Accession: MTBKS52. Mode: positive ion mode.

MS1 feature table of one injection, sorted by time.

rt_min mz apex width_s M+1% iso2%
18.21 414.728 2.3e1 4 - -
18.22 242.873 9.6e0 4 - -
18.22 109.025 8.1e0 3 - -
18.22 271.875 7.1e0 5 - -
18.23 276.888 2.3e1 5 - -
18.23 140.998 1.1e1 6 - -
18.23 127.459 8.1e0 5 - -
18.24 439.750 1.0e1 3 - -
18.24 107.968 9.1e0 2 - -
18.25 163.938 1.0e1 4 - -
18.25 146.934 8.1e0 4 - -
18.25 112.026 6.1e0 3 - -
18.26 130.013 1.3e1 6 - -
18.27 131.931 9.1e0 6 - -
18.27 124.964 8.1e0 4 - -
18.27 263.860 3.3e1 12 - -
18.27 145.958 2.2e1 4 - -
18.27 102.020 1.2e1 16 - -
18.27 453.748 1.1e1 5 - -
18.28 241.879 1.9e1 3 - -
18.28 125.970 1.1e1 9 - -
18.29 363.771 2.6e1 5 - -
18.29 100.514 1.8e1 3 - -
18.29 311.832 7.1e0 6 - -
18.30 276.892 1.9e1 5 - -
18.30 158.002 1.6e1 4 - -
18.30 100.512 1.5e1 7 - -
18.30 100.940 1.2e1 4 - -
18.30 217.863 1.2e1 2 - -
18.30 194.923 9.1e0 3 - -
18.30 218.868 9.1e0 4 - -
18.31 135.950 1.2e1 5 - -
18.32 193.918 4.3e1 5 - -
18.32 236.932 1.7e1 6 - -
18.32 126.981 1.1e1 4 - -
18.32 117.966 7.6e0 5 - -
18.33 234.940 2.0e1 4 - -
18.33 244.860 1.3e1 8 - -
18.34 149.953 1.4e1 11 - -
18.34 171.999 1.2e1 5 - -
18.34 131.979 1.1e1 5 - -
18.35 408.765 3.0e1 4 - -
18.36 276.886 2.1e1 4 - -
18.36 184.981 1.2e1 9 - -
18.37 225.889 7.9e0 3 - -
18.38 142.967 4.7e1 11 - -
18.38 414.725 2.3e1 5 - -
18.38 112.019 6.1e0 5 - -
18.38 105.963 5.1e0 3 - -
18.38 103.961 7.1e0 7 - -
18.39 131.974 1.0e1 3 - -
18.39 124.958 7.1e0 5 - -
18.40 408.773 2.4e1 4 - -
18.40 241.884 1.5e1 4 - -
18.40 415.732 8.1e0 4 - -
18.40 191.922 5.1e0 3 - -
18.41 129.961 7.1e0 5 - -
18.42 114.970 3.2e1 6 - -
18.43 287.884 2.2e1 6 - -
18.43 100.942 1.2e1 4 - -
18.43 131.935 8.4e0 4 - -
18.43 165.449 8.1e0 5 - -
18.44 143.961 4.4e1 9 - -
18.44 193.921 3.9e1 10 - -
18.44 112.964 1.7e1 14 - -
18.45 338.835 1.9e1 4 - -
18.46 101.967 9.1e0 3 - -
18.47 410.763 1.0e1 4 - -
18.48 158.005 1.7e1 7 - -
18.49 131.977 8.8e0 6 - -
18.51 182.980 3.7e1 8 - -
18.51 195.910 9.6e0 3 - -
18.51 211.923 7.1e0 6 - -
18.51 264.857 6.1e0 3 - -
18.52 142.963 4.3e1 15 - -
18.52 107.952 1.5e1 5 - -
18.53 114.975 2.7e1 8 - -
18.53 100.937 2.4e1 7 - -
18.53 310.829 1.0e1 4 - -
18.53 131.936 8.5e0 4 - -
18.54 128.956 5.0e1 17 - -
18.54 111.974 1.8e1 3 - -
18.57 310.843 1.2e1 3 - -
18.57 156.965 1.1e1 8 - -
18.58 118.948 5.6e1 14 - -
18.58 130.009 8.1e0 10 - -
18.59 135.946 3.3e1 8 - -
18.59 263.856 2.5e1 4 - -
18.59 262.842 6.5e0 5 - -
18.60 141.000 1.2e1 5 - -
18.62 184.985 1.2e1 6 - -
18.62 111.029 8.1e0 7 - -
18.63 276.888 1.2e1 4 - -
18.64 111.975 1.2e1 10 - -
18.65 117.941 3.8e1 12 - -
18.66 163.942 1.2e1 10 - -
18.66 101.969 1.0e1 6 - -
18.68 100.939 2.2e1 9 - -
18.69 143.963 4.2e1 11 - -
18.70 262.851 9.1e0 5 - -
